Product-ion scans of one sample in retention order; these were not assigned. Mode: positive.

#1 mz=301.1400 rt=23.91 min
Major: 284.3198 283.2197 282.2491 258.9984 245.1497 241.2245 240.2576 218.9997 149.0943 109.0948 | Minor: 253.1420 223.2765 207.1758 195.1201 181.0627 173.1891 170.1333 153.1487 151.1699 131.0462 74.0371

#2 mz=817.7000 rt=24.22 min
Major: 799.5962 185.9530 184.9798 184.0108

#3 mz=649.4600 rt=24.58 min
Major: 631.5648 593.3199 592.3266 443.2101 442.2244 441.2675 386.1797 | Minor: 630.9147 594.3027 537.2338 536.3287 444.2791 387.1326 385.1996 349.1541 348.1397 347.1225 293.0903

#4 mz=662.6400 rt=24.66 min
Major: 644.6005 607.3974 606.7618 551.3217 | Minor: 645.5886 632.7562 626.6159 602.8044 574.5242 495.3351 406.4233

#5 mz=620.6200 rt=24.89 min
Major: 602.6207 283.2826 282.2793 266.2741 265.2720 264.2687 253.2722 251.2566 250.2530 | Minor: 601.6109 355.3769 354.3729 284.2850 269.2672 268.2631 254.2756 252.2706 239.2563 236.2377 121.1012

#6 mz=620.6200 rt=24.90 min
Major: 602.5101 601.5856 590.5192 589.5126 266.1787 265.1797 264.1804 251.1625 250.1526 | Minor: 600.7462 355.3065 354.2882 284.1737 283.1810 282.1581 252.1764

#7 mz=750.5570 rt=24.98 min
Major: 733.4681 732.4788 731.6019 715.5494 713.8721 707.1854 693.3052 692.5468 691.5361 690.4935 689.5382 682.3878 665.3889 663.4238 662.2421 652.5650 626.5498 560.5345 466.5438 390.2546 387.1791 361.1537

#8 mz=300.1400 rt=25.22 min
Major: 300.1394 283.1593 282.1814 270.0952 258.1692 254.1833 245.0738 218.0089 216.8576 202.0540 155.1887 137.0988 | Minor: 268.1066 265.1524 256.0864 240.1181 226.0174 213.0193 211.1696 198.2222 165.8955 156.0688

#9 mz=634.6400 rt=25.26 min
Major: 616.6365 283.2825 282.2795 266.2744 265.2721 264.2689 253.2724 | Minor: 634.6448 369.3920 368.3891 284.2851 254.2754 252.2689

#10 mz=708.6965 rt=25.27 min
Major: 691.4977 690.6544 673.6433 662.6229 650.6406 649.4814 648.6467 632.6844 603.6138 523.4872 411.2969 409.3893 | Minor: 692.5095 672.7952 663.4982 652.4428 623.5923 588.5101 577.4304 565.2880 519.5524 437.3599

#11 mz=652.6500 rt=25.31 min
Major: 634.6495 354.3734 298.3104 280.3000 | Minor: 616.6385 368.3894 316.3210 284.2947 268.2997 266.2844

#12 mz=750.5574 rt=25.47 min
Major: 733.5781 732.5316 715.5726 690.3464 626.5469 586.4154 561.4493 491.3281 479.2423 453.3131 432.2630 392.1819 390.1853 | Minor: 731.6343 692.0787 672.5381 663.5497 625.4861 575.3821 519.3995 451.3594 450.1363

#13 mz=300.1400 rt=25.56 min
Major: 283.1921 282.1398 258.1548 168.1673 | Minor: 279.9995 245.0344 240.0361 225.2160 218.1167 195.1788 185.0800 180.1704 179.0867 164.9633 159.0688 157.9193 156.1454 153.1667 142.0855 123.0939

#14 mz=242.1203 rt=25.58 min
Major: 225.1214 224.1285 200.1382 196.0313 184.0583 183.1371 182.0625 181.1031 139.0929 | Minor: 223.2847 213.8787 207.2088 168.0862 166.0827 152.1523 142.0697 138.0974 128.0988 124.0514 113.1143 112.0999 98.0999

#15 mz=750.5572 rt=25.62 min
Major: 750.5538 733.6436 732.4983 715.5474 626.6262 575.5246 561.5107 549.5507 547.4241 535.4103 533.2880 521.4116 519.3955 507.4182 505.4832 491.4357 479.4263 477.4608 465.3546 453.3754 451.3948 432.2926

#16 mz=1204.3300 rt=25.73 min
Major: 1186.9207 1185.8129 505.0046 504.0025 503.0146 430.9764 429.9745 428.9903 414.9390 357.0048 355.9773 354.9305 341.9850 340.9248 324.8950 281.9485 280.9109 | Minor: 358.8951 342.9456 326.9456 282.9530 266.9446

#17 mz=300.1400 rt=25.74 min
Major: 283.1313 282.2592 264.0662 257.9526 239.9958 211.2354 200.1284 170.8624 140.0002 125.1567 111.0562 | Minor: 271.8774 237.0152 214.9423 212.2232 210.0848 204.0813 200.9113 181.2262 168.1273 94.0731 93.0817

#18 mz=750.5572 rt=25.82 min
Major: 733.5035 732.5744 549.4058 535.4409 521.2705 493.3345 479.3232 477.3247 453.3154 451.4029 | Minor: 715.5120 714.8541 663.3524 626.4925 591.5206 577.5223 563.5023 522.4247 507.3641 505.3655 494.4258 491.3103

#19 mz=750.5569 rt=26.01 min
Major: 733.6202 732.5810 715.5461 626.5812 577.4287 550.4718 549.4266 522.4331 495.3258 494.5043 479.3212 477.2571 390.1502 361.3123 | Minor: 731.5840 714.8131 690.4619 591.4291 563.5057 523.4156 521.3744 451.3747

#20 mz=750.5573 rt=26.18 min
Major: 733.6362 732.5408 715.6613 714.9070 691.6371 690.6130 687.6811 663.4798 626.6624 479.4403 451.3412 | Minor: 720.4701 713.7155 707.5470 692.4089 665.3279 618.2291 589.8456 493.4961 477.4063 392.2826 390.3522

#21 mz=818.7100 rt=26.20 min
Major: 801.5654 783.6225 603.4805 601.4567 575.4280 574.4597 573.4260 547.4028 546.4095 545.3885 523.4108 522.4229 521.4217 | Minor: 602.4630 600.4888 577.4447 572.4239 549.4348 544.3859 520.4097 519.3917 518.3768

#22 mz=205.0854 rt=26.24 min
Major: 148.9709 105.0465 104.0587 | Minor: 187.0956 165.0115 163.9883 147.1047 121.8503

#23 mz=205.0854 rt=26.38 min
Major: 148.9302 105.1281 104.1360 | Minor: 187.1770 163.1308

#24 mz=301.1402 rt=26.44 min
Major: 301.1435 240.2565 | Minor: 284.0618 283.1307 273.0939 265.1233 259.0869 255.2787 245.0961 243.2776 241.0020 197.1691 193.1704 170.9738 169.8730 167.1200 139.9295 137.0338 126.0014 124.0168 111.0335 95.9290

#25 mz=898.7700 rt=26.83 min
Major: 881.6301 880.6848 603.4340 602.4386 601.4136 600.4194 599.4192 598.4276 | Minor: 863.6122 597.3796

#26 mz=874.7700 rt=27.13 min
Major: 857.7080 839.6821 603.4914 602.4990 601.4977 577.4655 576.4669 575.4841 574.5038 573.4808 | Minor: 856.8509 604.5469 600.5243

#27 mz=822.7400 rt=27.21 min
Major: 805.7098 579.4924 578.4966 577.5042 576.5169 575.5288 551.4662 550.4870 549.4854 548.4963 547.4923 525.4781 524.4858 523.4562 522.4470 521.4594 | Minor: 787.6802 633.6107 605.5364 553.5148 552.5237 493.4551

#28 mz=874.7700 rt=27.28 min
Major: 857.6348 839.6935 601.4877 600.4765 579.4854 578.4680 577.4776 576.4834 575.5028 574.4663 | Minor: 603.4806 602.5356 599.5016 573.5266

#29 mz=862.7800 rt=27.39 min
Major: 845.6505 827.6626 603.4397 602.4608 601.4568 591.5137 590.4649 589.4344 588.4462 577.4398 576.4510 575.4242 565.4505 564.4528 563.4429 562.4309 561.4926 | Minor: 844.8241 587.4688 579.5051 574.4358 567.5578

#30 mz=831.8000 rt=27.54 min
Major: 572.4893 571.5444 570.6071 525.4196 524.4456 523.4661 | Minor: 814.7314 813.9421 603.4497 575.4606 549.4254

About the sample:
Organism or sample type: Homo sapiens
Mass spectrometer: LTQ Velos ETD
Study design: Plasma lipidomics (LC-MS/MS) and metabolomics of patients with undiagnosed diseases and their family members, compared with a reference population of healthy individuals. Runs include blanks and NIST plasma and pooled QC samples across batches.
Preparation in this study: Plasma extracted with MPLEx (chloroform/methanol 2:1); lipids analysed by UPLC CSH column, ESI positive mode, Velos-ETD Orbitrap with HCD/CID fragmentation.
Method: LC-MS/MS lipidomics, positive mode
Clinical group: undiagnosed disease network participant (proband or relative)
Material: blood plasma
Dataset: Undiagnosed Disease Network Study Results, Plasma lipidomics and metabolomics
